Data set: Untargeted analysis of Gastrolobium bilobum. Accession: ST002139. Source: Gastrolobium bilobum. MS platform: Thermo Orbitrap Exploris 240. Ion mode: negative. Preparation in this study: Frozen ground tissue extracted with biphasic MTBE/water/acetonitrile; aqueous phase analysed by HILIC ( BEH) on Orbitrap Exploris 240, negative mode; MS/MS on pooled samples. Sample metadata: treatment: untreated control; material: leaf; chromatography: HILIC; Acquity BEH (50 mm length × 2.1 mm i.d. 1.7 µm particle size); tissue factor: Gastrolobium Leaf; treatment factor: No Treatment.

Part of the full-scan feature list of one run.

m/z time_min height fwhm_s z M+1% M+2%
227.057 0.66 3.5e5 1 - - -
97.029 0.66 1.2e5 2 - - -
281.063 0.66 8.0e4 5 - - -
258.955 0.66 5.2e4 2 - - -
222.026 0.66 2.1e5 2 1 9 -
273.023 0.66 1.4e5 2 - - -
244.008 0.67 6.1e4 2 - - -
132.030 0.67 4.8e4 2 - - -
93.008 0.67 3.9e5 1 - - -
213.017 0.67 1.1e5 4 - - -
232.119 0.68 7.0e4 3 - - -
173.926 0.68 3.2e5 28 - - -
295.115 0.68 1.0e5 2 - - -
98.939 0.68 7.7e4 22 - - -
240.036 0.68 2.7e5 5 1 9 -
291.033 0.68 1.4e5 5 - - -
541.103 0.68 7.1e4 6 - - -
223.046 0.68 6.5e4 3 - - -
542.115 0.68 6.5e4 3 - - -
297.104 0.68 5.4e4 3 - - -
177.040 0.68 6.4e4 3 - - -
93.008 0.69 3.8e5 1 - - -
540.100 0.69 3.1e5 5 - - -
206.067 0.69 5.1e5 3 1 11 -
119.947 0.69 7.9e4 13 - - -
274.055 0.69 7.6e4 3 - - -
288.069 0.69 6.4e4 3 - - -
223.057 0.70 4.1e5 3 - - -
129.936 0.70 1.6e5 24 - - -
196.038 0.70 1.2e5 2 - - -
188.093 0.70 5.2e4 1 - - -
479.110 0.70 5.1e4 5 - - -
223.909 0.70 4.9e4 8 - - -
182.897 0.71 4.9e4 2 - - -
165.023 0.72 8.9e4 9 - - -
421.164 0.72 8.6e4 3 - - -
213.879 0.72 1.3e5 19 - - -
57.976 0.72 5.6e4 6 - - -
147.066 0.73 4.9e4 2 - - -
431.192 0.73 1.8e5 4 - - -
176.065 0.73 7.6e4 6 - - -
161.082 0.73 5.5e5 4 - - -
448.183 0.73 3.4e5 4 1 27 -
87.009 0.73 4.7e4 4 - - -
244.005 0.73 8.3e4 3 - - -
259.816 0.73 7.4e4 7 - - -
199.805 0.73 6.1e4 2 - - -
355.104 0.73 5.3e4 3 - - -
169.834 0.74 1.5e5 10 - - -
286.986 0.74 8.6e4 2 - - -
389.135 0.74 6.7e4 3 - - -
250.057 0.74 5.8e4 2 - - -
273.891 0.74 4.8e4 13 - - -
194.906 0.74 1.6e5 10 - - -
209.043 0.74 9.4e4 2 - - -
197.808 0.74 1.0e5 4 - - -
195.811 0.74 7.3e4 13 - - -
181.072 0.74 7.1e4 3 - - -
225.017 0.74 6.4e4 1 - - -
215.877 0.74 5.9e4 10 - - -
162.085 0.74 4.9e4 4 - - -
93.008 0.75 3.6e5 1 - - -
162.839 0.75 2.8e5 23 - - -
171.831 0.75 7.9e4 6 - - -
132.868 0.75 1.4e5 16 - - -
164.836 0.75 1.1e5 23 - - -
418.099 0.75 8.0e4 3 - - -
167.837 0.75 1.1e5 8 - - -
339.838 0.75 6.7e4 12 - - -
160.842 0.75 3.1e5 23 - - -
434.212 0.75 5.6e4 3 - - -
355.158 0.76 5.1e4 9 - - -
173.046 0.77 8.9e4 3 - - -
253.068 0.77 6.6e4 4 - - -
153.869 0.78 5.2e4 5 - - -
216.013 0.78 1.3e5 2 - - -
199.022 0.78 6.9e4 2 - - -
180.973 0.78 6.1e4 12 - - -
89.024 0.79 2.3e5 8 - - -
190.842 0.79 5.6e4 20 - - -
230.960 0.79 1.3e5 2 - - -
233.943 0.79 1.1e5 7 - - -
327.087 0.79 4.9e4 3 - - -
132.038 0.79 6.6e4 2 - - -
135.044 0.79 5.5e4 2 - - -
299.040 0.79 5.2e4 7 - - -
115.040 0.79 1.0e5 5 - - -
229.901 0.79 7.2e4 23 - - -
357.098 0.80 1.7e5 4 1 25 -
93.021 0.80 1.3e5 1 - - -
134.895 0.80 1.5e5 21 - - -
415.086 0.81 1.0e5 4 - - -
348.102 0.81 1.4e5 3 - - -
337.070 0.82 2.3e5 4 1 18 -
153.019 0.82 6.3e4 4 - - -
93.008 0.82 3.8e5 1 - - -
365.092 0.82 1.4e5 4 1 26 -
234.973 0.82 4.8e4 7 - - -
180.900 0.82 1.4e5 24 - - -
119.947 0.82 8.6e4 10 - - -
326.903 0.82 6.2e4 4 - - -
227.060 0.82 4.9e4 7 - - -
152.012 0.83 4.8e4 4 - - -
146.035 0.83 6.0e4 2 - - -
93.008 0.83 3.4e5 1 - - -
363.081 0.83 6.7e4 4 - - -
75.009 0.84 6.7e4 15 - - -
102.949 0.84 8.9e4 13 - - -
198.040 0.84 7.8e4 7 - - -
345.119 0.85 8.2e4 3 - - -
388.089 0.85 6.1e4 4 - - -
170.024 0.85 4.4e5 7 1 6 -
93.008 0.85 3.8e5 1 - - -
192.929 0.85 9.0e4 15 - - -
128.960 0.86 1.9e5 29 - - -
172.021 0.86 1.5e5 6 - - -
180.053 0.86 1.2e5 7 - - -
498.024 0.86 6.2e4 6 - - -
233.972 0.86 4.0e5 7 - - -
262.976 0.86 7.6e4 8 - - -
298.037 0.87 5.3e5 7 - - -
279.978 0.87 5.6e4 3 - - -
231.945 0.87 1.7e5 8 - - -
249.044 0.87 1.6e5 7 - - -
235.058 0.87 1.0e5 3 - - -
135.044 0.87 5.8e4 5 - - -
187.061 0.88 5.5e4 3 - - -
231.077 0.88 4.4e5 13 - - -
131.035 0.88 1.0e5 4 - - -
190.044 0.88 9.2e4 3 - - -
100.004 0.89 2.3e5 5 - - -
294.073 0.89 5.4e4 6 - - -
127.924 0.89 5.0e4 3 - - -
157.014 0.89 2.1e5 3 - - -
381.068 0.89 5.6e4 2 - - -
173.046 0.90 5.8e4 9 - - -
288.966 0.90 5.5e4 2 - - -
274.018 0.90 6.7e4 3 - - -
72.993 0.90 1.5e5 4 - - -
68.002 0.90 1.1e5 2 - - -
124.984 0.90 8.9e4 5 - - -
213.017 0.91 1.8e5 3 - - -
291.033 0.91 9.1e4 3 - - -
251.029 0.91 7.1e4 3 - - -
215.014 0.91 5.7e4 3 - - -
223.046 0.91 8.3e4 3 - - -
338.073 0.91 5.5e4 4 - - -
240.036 0.92 3.1e5 3 - - -
137.036 0.92 2.6e5 3 - - -
157.051 0.92 1.6e5 5 - - -
177.040 0.92 1.4e5 4 - - -
163.897 0.92 6.2e4 6 - - -
150.056 0.92 2.2e5 5 - - -
339.067 0.93 9.0e4 4 - - -
348.102 0.93 1.7e5 4 1 27 -
415.086 0.93 1.0e5 4 - - -
450.198 0.93 1.5e5 3 1 25 -
172.025 0.93 5.1e4 15 - - -
337.069 0.94 3.0e5 3 - - -
433.208 0.94 1.2e5 3 - - -
132.868 0.95 1.2e5 4 - - -
349.078 0.95 1.1e5 3 - - -
190.054 0.96 6.0e4 2 - - -
253.093 0.96 6.5e4 3 - - -
226.012 0.96 6.3e4 3 - - -
111.009 0.96 4.9e5 1 - - -
332.096 0.96 8.2e4 2 - - -
173.082 0.96 1.2e5 3 - - -
253.031 0.97 1.4e5 4 - - -
126.905 0.97 6.5e4 4 - - -
292.031 0.97 3.4e5 7 - - -
337.078 0.97 7.0e4 3 - - -
337.000 0.97 6.2e4 4 - - -
281.099 0.97 5.0e5 3 1 11 -
340.922 0.97 9.3e4 3 - - -
254.080 0.97 8.5e4 2 - - -
273.942 0.97 7.7e4 2 - - -
318.029 0.98 1.8e5 3 - - -
316.055 0.98 6.4e4 4 - - -
174.926 0.98 5.6e4 1 - - -
219.008 0.98 4.9e4 2 - - -
232.081 0.98 7.5e4 11 - - -
63.504 0.98 5.2e4 2 - - -
303.081 0.98 1.4e5 3 - - -
286.091 0.98 1.3e5 3 - - -
160.062 0.98 9.6e4 3 - - -
437.214 0.98 7.6e4 2 - - -
319.055 0.98 4.9e4 1 - - -
120.031 0.99 2.2e5 0 - - -
227.054 0.99 1.1e5 3 - - -
353.109 0.99 1.1e5 3 - - -
88.004 0.99 6.5e4 3 - - -
446.039 0.99 8.2e4 1 - - -
63.504 0.99 6.4e4 1 - - -
304.029 0.99 5.8e4 3 - - -
288.949 0.99 8.0e4 3 - - -
226.977 0.99 7.3e4 1 - - -
161.046 0.99 6.2e4 1 - - -
102.020 0.99 4.8e4 1 - - -
430.076 0.99 7.1e4 1 - - -
